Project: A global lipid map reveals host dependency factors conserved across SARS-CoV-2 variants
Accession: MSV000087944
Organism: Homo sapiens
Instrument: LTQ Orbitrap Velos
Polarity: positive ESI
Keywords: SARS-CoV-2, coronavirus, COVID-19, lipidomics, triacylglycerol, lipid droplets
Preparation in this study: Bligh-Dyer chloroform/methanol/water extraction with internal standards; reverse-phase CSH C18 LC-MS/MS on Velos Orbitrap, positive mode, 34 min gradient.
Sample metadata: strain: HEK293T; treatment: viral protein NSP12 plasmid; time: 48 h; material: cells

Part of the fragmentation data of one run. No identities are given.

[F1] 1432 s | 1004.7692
#mass, RA
120.9667, 96
265.2542, 11
282.2802, 15
402.2399, 96
430.2715, 36
575.5066, 36
597.4889, 40
603.5378, 94
625.5198, 100
723.4957, 19

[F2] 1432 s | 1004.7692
#mass, RA
282.2506, 3
402.2174, 47
428.2614, 4
430.2624, 21
597.5665, 7
625.5681, 15
695.4824, 37
697.5220, 5
722.1722, 2
723.4838, 100

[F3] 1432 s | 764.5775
#mass, RA
617.5552, 44
618.6502, 55
623.4977, 14
639.6378, 53
640.6128, 100
643.6766, 10
666.6907, 7
703.7193, 7
745.6000, 29
746.5966, 46

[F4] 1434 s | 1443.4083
#mass, RA
547.6119, 26
548.6750, 50
576.8219, 43
822.5912, 47
865.0190, 43
877.6396, 42
896.5229, 100
1303.9529, 17
1386.1084, 59
1410.9172, 77

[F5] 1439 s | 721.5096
#mass, RA
184.0375, 100
184.9561, 15
580.5037, 10
597.4876, 10
623.6212, 95
639.2528, 10
661.4952, 12
663.2696, 32
702.8784, 14
703.5699, 39

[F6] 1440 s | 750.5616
#mass, RA
184.0367, 39
364.3759, 21
609.5590, 20
626.6274, 100
652.7088, 18
663.4974, 28
692.6400, 22
707.5238, 26
731.7418, 9
732.7677, 18

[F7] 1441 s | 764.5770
#mass, RA
102.1282, 4
146.9825, 32
184.0741, 3
600.6121, 4
618.6175, 2
640.6031, 100

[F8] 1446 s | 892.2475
#mass, RA
149.0454, 33
167.0562, 27
221.0853, 41
225.0438, 39
239.0958, 43
285.0110, 35
299.0629, 59
355.0711, 88
359.0297, 100
429.0901, 25

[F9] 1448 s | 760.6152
#mass, RA
184.0502, 42
364.2997, 40
365.3096, 51
368.3689, 33
392.3463, 65
393.3510, 100
394.3466, 49
396.4357, 27
619.6649, 63
742.7089, 54

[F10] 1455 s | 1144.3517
#mass, RA
280.9541, 42
340.9587, 56
355.1018, 100
356.1560, 31
371.1111, 85
372.1314, 40
429.1062, 52
430.1735, 39
445.1803, 79
446.1300, 64

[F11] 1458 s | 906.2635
#mass, RA
149.0455, 36
167.0562, 24
221.0849, 38
225.0438, 43
239.0963, 46
285.0103, 31
299.0631, 53
355.0718, 89
359.0303, 100
429.0917, 29

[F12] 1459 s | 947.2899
#mass, RA
259.1819, 53
341.3783, 39
478.2768, 50
580.2960, 46
646.5679, 100
889.5810, 44
909.6655, 39
911.3943, 74
928.5493, 70
929.7253, 99

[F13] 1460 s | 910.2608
#mass, RA
342.0225, 14
343.0361, 28
355.2103, 17
356.1025, 29
357.0889, 34
429.0841, 34
430.1160, 71
431.0988, 100
432.1550, 39
433.0657, 23

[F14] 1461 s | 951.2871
#mass, RA
311.3370, 5
402.4774, 4
689.7557, 5
855.9308, 6
866.7560, 37
891.7631, 4
892.8158, 64
893.7078, 100
918.5467, 6
933.7063, 7

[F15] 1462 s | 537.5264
#mass, RA
113.1495, 16
127.1072, 21
141.0824, 32
155.1140, 28
169.1353, 22
225.1810, 46
239.1918, 26
263.2410, 37
281.2058, 100
297.2576, 51

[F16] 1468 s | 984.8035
#mass, RA
184.0746, 68
305.3518, 69
324.0296, 100
375.1948, 61
420.3291, 90
444.3504, 62
584.8286, 61
799.4653, 61
890.9749, 70
967.8266, 66

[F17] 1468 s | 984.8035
#mass, RA
837.8826, 60
838.8354, 52
866.7244, 69
902.7134, 100
924.6931, 88
925.8290, 90
926.7658, 88
965.8052, 58
967.0402, 100
967.9068, 71

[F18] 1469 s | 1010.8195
#mass, RA
699.6016, 43
700.4111, 43
701.7047, 68
846.7739, 48
866.8159, 99
892.9139, 45
928.5829, 100
950.6830, 42
991.9899, 46
992.8678, 97

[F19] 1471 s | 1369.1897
#mass, RA
521.5070, 4
547.6129, 10
575.4948, 49
603.8439, 6
795.4825, 100
821.6617, 15
823.5503, 15
849.4517, 93
1007.9556, 8
1352.7599, 5

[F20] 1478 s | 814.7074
#mass, RA
125.0006, 5
184.0741, 100
185.0781, 5
224.9884, 4
264.2697, 19
265.2733, 16
266.2779, 6
324.0114, 4
705.8013, 3
796.5873, 4

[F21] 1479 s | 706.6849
#mass, RA
184.0775, 11
454.3109, 3
579.5002, 4
580.4757, 19
603.5329, 3
630.8318, 4
646.5819, 4
675.7472, 8
688.5531, 9
706.6758, 100

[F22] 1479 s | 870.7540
#mass, RA
184.0606, 20
632.6212, 20
650.6750, 7
794.6877, 100
810.8186, 3
812.0078, 15
812.7422, 26

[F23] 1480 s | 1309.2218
#mass, RA
1121.9064, 17
1190.0074, 73
1227.9835, 5
1279.8851, 28
1299.0835, 100

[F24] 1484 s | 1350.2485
#mass, RA
492.7310, 41
951.2037, 27
1013.2036, 30
1042.8715, 66
1062.7111, 98
1260.1523, 24
1292.2220, 100
1314.3135, 15
1332.2255, 53

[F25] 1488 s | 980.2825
#mass, RA
149.0456, 50
167.0563, 33
221.0855, 54
225.0442, 59
239.0963, 65
281.0525, 30
299.0632, 100
355.0715, 85
359.0301, 98
415.0385, 43

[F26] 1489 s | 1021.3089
#mass, RA
416.4049, 18
430.4090, 95
432.4594, 10
612.6813, 14
658.5128, 13
711.5309, 100
725.6957, 24
759.1406, 12
1003.1982, 15
1011.7120, 14

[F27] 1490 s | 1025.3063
#mass, RA
784.2781, 100
867.4409, 71
868.7465, 63
880.7651, 52
907.4570, 77
925.7945, 62
982.6330, 41
1007.0269, 39
1008.0090, 39
1009.0180, 35

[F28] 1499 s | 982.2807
#mass, RA
153.8988, 34
225.0448, 100
299.0612, 48
355.0739, 57
359.0304, 64
360.0290, 48
394.7285, 34
421.4276, 32
816.9749, 32
819.9445, 38

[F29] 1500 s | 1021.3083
#mass, RA
430.3297, 39
627.6376, 81
710.7872, 67
711.6169, 68
738.8165, 54
878.8705, 84
961.8539, 100
963.7917, 41
1002.9614, 54
1004.0913, 59

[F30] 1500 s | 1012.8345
#mass, RA
412.4758, 42
806.9312, 33
830.7468, 82
850.9285, 60
868.8979, 28
925.1917, 28
930.6724, 39
953.8372, 61
954.9082, 43
994.5206, 100

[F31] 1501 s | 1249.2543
#mass, RA
1040.1169, 11
1041.2069, 29
1127.2195, 10
1128.1913, 26
1129.2673, 59
1214.6200, 7
1215.5573, 11
1216.5393, 63
1217.2657, 100
1231.8909, 9

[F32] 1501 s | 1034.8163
#mass, RA
120.9667, 71
265.2538, 5
310.3120, 14
332.2939, 9
430.2714, 98
441.2405, 5
461.2642, 5
605.5532, 98
627.5353, 100
725.5126, 21

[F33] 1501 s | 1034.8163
#mass, RA
310.2919, 3
430.2456, 55
605.5499, 3
627.5450, 15
725.5056, 100

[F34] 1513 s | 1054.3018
#mass, RA
149.0457, 65
221.0852, 53
225.0441, 46
239.0957, 66
285.0114, 41
299.0632, 100
300.0636, 36
355.0715, 92
356.0714, 45
359.0291, 62

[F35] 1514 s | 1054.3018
#mass, RA
149.0455, 48
167.0562, 38
221.0853, 55
225.0439, 56
239.0961, 57
285.0109, 37
299.0630, 100
355.0714, 93
359.0298, 74
415.0384, 35

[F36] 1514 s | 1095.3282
#mass, RA
430.4616, 49
786.4564, 100
956.0866, 71
963.8820, 65
980.8608, 49
1013.1751, 60
1028.8574, 62
1038.9886, 59
1078.2285, 75
1079.1422, 98

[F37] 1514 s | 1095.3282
#mass, RA
430.2916, 10
703.4539, 11
729.4566, 22
757.2384, 15
785.5624, 100
786.5659, 15
813.5266, 9
911.2294, 9
1075.9860, 16
1077.8357, 19

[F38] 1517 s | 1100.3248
#mass, RA
523.4128, 28
524.5221, 13
564.0295, 18
777.8078, 10
784.6887, 11
802.6436, 18
1040.8949, 100
1042.0654, 45
1043.0337, 15
1076.0793, 23

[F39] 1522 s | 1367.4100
#mass, RA
549.2957, 100
787.7626, 54
963.4631, 90
1115.9479, 86
1146.1863, 46
1236.7306, 93
1256.0350, 36
1280.6337, 73
1294.5219, 38
1308.1476, 81

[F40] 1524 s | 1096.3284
#mass, RA
430.3853, 46
507.9329, 50
703.6338, 56
821.7099, 52
953.4371, 50
1015.0554, 65
1037.7086, 60
1065.7726, 45
1080.1061, 100
1088.9609, 85

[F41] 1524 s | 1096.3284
#mass, RA
321.1656, 34
492.4130, 68
702.5994, 43
947.1274, 62
981.5033, 41
1037.0922, 54
1038.8005, 40
1075.8418, 78
1078.1340, 65
1078.9551, 100

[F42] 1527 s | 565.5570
#mass, RA
281.2816, 69
282.2832, 17
291.3305, 7
297.2461, 10
299.3523, 35
309.3234, 100
327.3833, 39
483.3852, 8
547.5023, 27
548.4424, 9

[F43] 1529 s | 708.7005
#mass, RA
434.3939, 22
550.5601, 15
563.6363, 24
610.5498, 17
632.8713, 66
648.6115, 25
650.5287, 100
676.6910, 20
677.7670, 21
691.5522, 30

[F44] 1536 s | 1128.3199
#mass, RA
149.0455, 65
167.0564, 47
221.0854, 59
225.0439, 84
239.0960, 61
285.0107, 51
299.0634, 100
355.0714, 85
356.0717, 36
359.0303, 99

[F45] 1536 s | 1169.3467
#mass, RA
720.8186, 28
1026.0861, 36
1033.8369, 24
1051.1140, 45
1052.0334, 29
1088.1808, 24
1088.9081, 38
1110.8386, 93
1111.8030, 46
1151.9214, 100

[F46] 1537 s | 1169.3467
#mass, RA
563.6132, 100
967.8117, 75
1051.0592, 95
1084.3071, 56
1086.8822, 59
1087.6536, 56
1110.9918, 97
1134.2957, 70
1152.1245, 61
1153.0703, 68

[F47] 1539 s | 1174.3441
#mass, RA
571.4854, 89
587.3527, 48
819.4061, 91
893.5214, 41
921.4733, 61
1031.1622, 56
1086.1998, 63
1095.9850, 83
1146.7006, 100
1155.9918, 78

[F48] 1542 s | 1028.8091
#mass, RA
746.5746, 42
764.6253, 100
946.7792, 31
969.0526, 38
969.8773, 31
995.8955, 71
996.8775, 63
998.9043, 64
1010.6153, 28
1011.2649, 30

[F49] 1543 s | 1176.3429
#mass, RA
248.9688, 69
291.3021, 92
571.3809, 67
855.8787, 72
888.7593, 81
1117.8616, 94
1124.1730, 85
1142.7297, 100
1157.9856, 78
1167.5886, 78

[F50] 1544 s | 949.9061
#mass, RA
268.3014, 7
338.3072, 16
399.3601, 100
605.6014, 74
949.9072, 4

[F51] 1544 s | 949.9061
#mass, RA
268.3379, 4
399.6901, 100
605.6885, 75
606.3137, 37

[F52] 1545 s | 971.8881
#mass, RA
634.7292, 2
840.9908, 5
896.0734, 5
940.0544, 100
941.0310, 37
954.0401, 4

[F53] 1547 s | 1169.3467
#mass, RA
788.6768, 39
806.1574, 43
854.7076, 93
915.5814, 40
1089.0580, 89
1110.6211, 88
1111.5759, 36
1143.2294, 59
1152.0424, 48
1153.0978, 100

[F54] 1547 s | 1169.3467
#mass, RA
1024.8044, 58
1050.9706, 54
1087.7905, 46
1100.6705, 46
1108.6707, 85
1109.5734, 47
1110.7855, 76
1150.0607, 58
1150.9291, 56
1151.9910, 100

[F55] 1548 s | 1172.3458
#mass, RA
568.4761, 52
615.2603, 47
641.6834, 59
920.6725, 51
1024.9688, 74
1089.9281, 100
1111.1433, 48
1113.9230, 83
1154.0118, 89
1154.9435, 70

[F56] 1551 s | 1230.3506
#mass, RA
747.4073, 59
882.8422, 100
883.9035, 72
893.0066, 59
897.7092, 76
946.6838, 56
1065.6697, 71
1170.8071, 85
1190.0559, 65
1213.3259, 85

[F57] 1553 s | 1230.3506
#mass, RA
747.5614, 53
922.8312, 22
923.8284, 100
948.9719, 21
950.0167, 19
950.9249, 29
1097.8848, 23
1170.1556, 24
1212.1815, 33
1213.1754, 26

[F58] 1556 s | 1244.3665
#mass, RA
837.8476, 24
897.8919, 30
923.9438, 22
947.3196, 43
1177.4552, 25
1186.9943, 28
1210.0459, 26
1227.0062, 100
1228.0828, 29
1230.2010, 23

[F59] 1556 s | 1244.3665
#mass, RA
622.2211, 12
905.5760, 21
923.8598, 35
1141.9966, 11
1162.3856, 10
1163.1704, 18
1198.1077, 11
1225.0212, 40
1226.0227, 100
1227.0580, 52

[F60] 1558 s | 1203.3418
#mass, RA
149.0456, 63
167.0565, 36
221.0853, 60
225.0440, 93
239.0963, 76
281.0517, 34
285.0112, 37
299.0631, 100
355.0724, 62
359.0303, 100

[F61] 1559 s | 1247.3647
#mass, RA
484.5065, 7
843.4419, 22
949.1417, 3
1130.8777, 15
1158.3396, 15
1189.2085, 94
1190.7731, 100
1192.3396, 34
1205.0363, 7

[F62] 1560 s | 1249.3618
#mass, RA
463.2380, 37
872.6763, 81
877.7331, 82
902.8817, 40
908.7505, 41
943.7653, 40
1166.8123, 100
1191.1018, 62
1193.1151, 42
1232.1329, 31

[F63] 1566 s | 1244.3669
#mass, RA
608.6879, 30
864.4403, 30
939.1132, 38
958.7117, 31
1105.6855, 42
1186.1025, 52
1187.3802, 39
1226.0824, 42
1226.9415, 100
1228.0042, 43

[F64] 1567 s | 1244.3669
#mass, RA
905.5937, 15
914.7213, 14
924.6530, 20
1092.3384, 14
1104.0312, 12
1122.6180, 10
1134.1302, 16
1206.7269, 16
1226.0419, 100
1227.1790, 27

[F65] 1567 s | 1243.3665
#mass, RA
863.6912, 11
903.7205, 12
904.6125, 15
1158.9598, 14
1160.7112, 14
1174.9584, 16
1184.0403, 11
1185.9137, 18
1225.0079, 100
1225.9983, 57

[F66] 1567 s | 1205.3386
#mass, RA
281.0331, 51
282.9927, 50
341.9966, 48
355.1209, 95
356.0408, 57
428.9567, 96
430.0991, 100
431.0543, 70
504.1260, 69
505.1298, 71

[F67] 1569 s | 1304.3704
#mass, RA
858.3501, 18
958.5554, 11
1060.4836, 18
1128.4219, 20
1247.1974, 12
1248.0396, 18
1263.0452, 18
1287.0299, 100
1288.1259, 30
1289.2665, 20

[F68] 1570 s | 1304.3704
#mass, RA
935.6621, 11
1171.8574, 21
1172.8851, 16
1219.2616, 23
1243.7834, 11
1247.9532, 14
1268.1327, 14
1286.0671, 100
1287.0397, 44
1295.5532, 9

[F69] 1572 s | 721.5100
#mass, RA
184.0930, 79
397.3658, 92
595.3530, 59
636.3051, 44
653.1969, 43
661.4850, 46
663.5797, 70
702.7040, 69
703.8394, 100
704.9175, 33

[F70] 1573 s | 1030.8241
#mass, RA
504.2573, 9
766.5364, 26
847.1702, 6
847.8665, 7
948.5710, 24
962.7082, 17
970.4077, 8
984.9620, 7
1013.8843, 7
1030.8300, 100

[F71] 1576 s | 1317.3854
#mass, RA
699.6089, 19
928.8506, 37
979.9293, 18
1038.8605, 26
1053.6537, 81
1238.8650, 64
1255.3115, 15
1264.7513, 15
1293.5428, 17
1299.9987, 100

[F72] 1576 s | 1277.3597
#mass, RA
281.0840, 50
341.1100, 48
355.1004, 100
356.1131, 49
357.1759, 33
429.1180, 83
430.1559, 50
431.1970, 48
503.2769, 35
505.2059, 38

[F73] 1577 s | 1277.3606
#mass, RA
266.8034, 15
280.9967, 50
282.0464, 15
341.0321, 33
355.0713, 100
356.0895, 27
415.0847, 15
429.0792, 61
430.0547, 50
503.2077, 48

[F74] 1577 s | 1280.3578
#mass, RA
281.0830, 86
355.1483, 80
356.1431, 62
357.1785, 59
429.0911, 80
430.1795, 77
431.1890, 100
432.1988, 46
503.0978, 40
505.1738, 57

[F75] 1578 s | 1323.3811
#mass, RA
1151.8328, 100
1241.0479, 54
1255.9729, 54
1262.3752, 14
1265.8875, 11
1266.8356, 51
1274.9069, 88
1306.0527, 18

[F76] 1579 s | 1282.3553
#mass, RA
341.1010, 52
355.1440, 73
356.0452, 100
357.1408, 96
358.0213, 85
429.0886, 66

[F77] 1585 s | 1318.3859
#mass, RA
815.0166, 62
969.9313, 78
1259.1746, 100
1269.8356, 29
1274.7939, 61
1283.2078, 8
1295.7900, 13
1300.7649, 54
1305.6674, 29

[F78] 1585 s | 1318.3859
#mass, RA
776.7972, 8
984.5106, 11
1124.9636, 20
1160.5229, 23
1203.1112, 15
1258.7965, 12
1269.2399, 14
1296.8754, 14
1300.2784, 100
1301.3042, 14

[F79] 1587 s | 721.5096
#mass, RA
184.1116, 91
364.3115, 32
397.3171, 48
581.4010, 38
623.6064, 29
647.7767, 31
660.8939, 34
663.5425, 54
702.6362, 58
703.6859, 100

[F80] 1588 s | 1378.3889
#mass, RA
761.1716, 19
827.6914, 26
839.9320, 34
1120.3542, 19
1248.3728, 18
1320.3315, 18
1324.0710, 19
1332.6238, 17
1360.1082, 100
1360.9993, 40

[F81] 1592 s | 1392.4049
#mass, RA
853.9698, 26
1111.0450, 16
1334.0455, 100
1358.2565, 18
1366.0067, 8
1374.8367, 32

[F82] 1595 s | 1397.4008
#mass, RA
850.3135, 34
1047.9863, 100
1344.1157, 30
1366.4108, 44
1372.7827, 16

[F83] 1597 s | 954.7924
#mass, RA
504.3872, 7
690.5057, 12
700.7603, 8
718.6490, 17
771.7812, 9
894.8412, 9
895.7944, 6
896.8498, 7
936.9637, 5
954.7867, 100

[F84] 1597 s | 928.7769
#mass, RA
504.5099, 4
627.7070, 4
645.5991, 5
646.6552, 5
664.5208, 4
868.7358, 6
869.6855, 4
910.7505, 42
911.8284, 14
928.7862, 100

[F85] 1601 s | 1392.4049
#mass, RA
1331.3772, 78
1341.5890, 29
1349.9823, 47
1376.1089, 100
1378.6107, 24

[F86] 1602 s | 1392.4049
#mass, RA
575.6611, 37
606.7336, 11
971.7826, 58
1022.0900, 24
1194.3181, 28
1260.0725, 33
1320.3203, 51
1334.2583, 25
1374.0819, 100

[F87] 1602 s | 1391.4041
#mass, RA
905.8455, 35
968.0681, 19
1053.1205, 33
1054.1956, 17
1153.6873, 27
1279.2146, 12
1333.4711, 51
1345.3132, 49
1373.0659, 57
1374.3722, 100

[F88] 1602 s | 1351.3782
#mass, RA
1120.3976, 23
1193.9807, 74
1211.3948, 95
1220.6644, 63
1265.4808, 65
1279.3297, 31
1302.3219, 34
1305.4860, 36
1317.8053, 48
1335.6011, 100

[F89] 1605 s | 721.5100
#mass, RA
184.0927, 34
338.4157, 21
357.3871, 21
366.3777, 15
382.4346, 20
397.3909, 14
661.5657, 31
663.4811, 44
702.7905, 100
703.8242, 86

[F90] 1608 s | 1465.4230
#mass, RA
845.6074, 31
887.6169, 10
1402.4883, 22
1419.2233, 21
1419.8944, 7
1458.3431, 100

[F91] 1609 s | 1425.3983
#mass, RA
314.9466, 22
414.9479, 100
429.2461, 39
503.3696, 82
575.5376, 5
1342.9250, 50

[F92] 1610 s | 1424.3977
#mass, RA
369.0671, 95
415.0460, 47
429.0659, 66
502.3201, 42
575.5027, 100
776.9163, 19
849.4539, 62
1388.1997, 38
1391.2157, 60
1406.5255, 63

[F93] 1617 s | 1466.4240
#mass, RA
603.4211, 72
849.4514, 33
864.4529, 100
893.8241, 44
1197.8715, 40
1211.7185, 66
1213.8539, 68
1250.3350, 82
1414.4117, 30
1428.2136, 34

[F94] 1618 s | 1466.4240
#mass, RA
858.6011, 7
875.6517, 6
876.9218, 8
877.5483, 8
1000.8529, 5
1160.7244, 8
1366.3643, 6
1448.1952, 17
1449.2571, 23
1466.4398, 100

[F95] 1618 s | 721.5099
#mass, RA
184.0858, 100
397.4061, 35
581.6568, 32
595.5099, 26
638.9897, 30
653.4414, 21
661.5767, 24
663.5001, 46
702.7729, 79
703.7228, 95

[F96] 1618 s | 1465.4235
#mass, RA
605.6732, 83
899.4393, 69
915.0314, 46
1014.8567, 51
1312.2767, 69
1326.8137, 59
1380.4121, 84
1447.4014, 100
1448.1281, 81
1450.7826, 96

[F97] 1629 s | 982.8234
#mass, RA
504.4102, 2
700.4573, 2
718.6633, 8
731.5131, 2
799.8766, 2
922.7465, 4
923.9499, 3
964.0493, 3
965.1959, 2
982.8176, 100

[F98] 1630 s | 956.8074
#mass, RA
478.4927, 18
657.6511, 100
658.6980, 47
675.6465, 18
700.6989, 26
718.6584, 56
897.0685, 17
938.1759, 26
938.9149, 52
939.7700, 19

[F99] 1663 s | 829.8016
#mass, RA
523.8171, 100
570.3773, 79
571.2145, 59
572.4245, 2
600.5106, 2
812.6965, 12

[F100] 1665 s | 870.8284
#mass, RA
597.7503, 48
600.4646, 45
603.7336, 74
612.7722, 100
722.7158, 48
782.8285, 45
812.4240, 42
826.0342, 46
851.8918, 62
852.9891, 47
